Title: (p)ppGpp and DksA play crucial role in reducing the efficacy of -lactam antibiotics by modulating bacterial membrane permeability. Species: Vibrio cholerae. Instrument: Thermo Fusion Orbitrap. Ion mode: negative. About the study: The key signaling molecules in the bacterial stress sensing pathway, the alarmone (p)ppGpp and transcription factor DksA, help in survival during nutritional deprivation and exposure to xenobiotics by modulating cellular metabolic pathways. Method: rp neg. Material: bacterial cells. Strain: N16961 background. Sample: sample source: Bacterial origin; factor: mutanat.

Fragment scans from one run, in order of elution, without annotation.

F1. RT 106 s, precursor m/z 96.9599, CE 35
**major [>20%]** 78.959 79.957 96.960
**minor [<5%]** 63.226 63.232 69.205

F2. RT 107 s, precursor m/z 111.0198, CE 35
**major [>20%]** 50.479 51.577 59.937 80.293 88.423 90.734 94.330 111.019

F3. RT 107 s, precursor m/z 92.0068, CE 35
**major [>20%]** 53.555 54.743 56.792 59.125 72.083 86.125 86.993 89.827 89.899

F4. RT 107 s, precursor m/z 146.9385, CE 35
**major [>20%]** 61.988

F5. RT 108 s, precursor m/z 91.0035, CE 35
**major [>20%]** 50.652 51.860 52.907 55.178 62.243 62.508 62.721 63.151 68.428

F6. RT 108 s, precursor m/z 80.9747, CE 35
**major [>20%]** 75.433

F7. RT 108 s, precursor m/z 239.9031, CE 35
**major [>20%]** 52.951 64.919 137.069 143.170

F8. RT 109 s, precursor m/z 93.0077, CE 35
**major [>20%]** 53.152 87.723

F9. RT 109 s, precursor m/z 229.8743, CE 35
**major [>20%]** 50.075 78.959 111.999 149.985 150.010 150.023

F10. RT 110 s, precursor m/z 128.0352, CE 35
**major [>20%]** 128.035
**moderate [5-20%]** 79.448 83.640 109.757 119.080
**minor [<5%]** 86.823 115.223

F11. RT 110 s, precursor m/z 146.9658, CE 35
**major [>20%]** 61.988

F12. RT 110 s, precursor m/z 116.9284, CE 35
**major [>20%]** 99.925 116.928
**moderate [5-20%]** 73.029
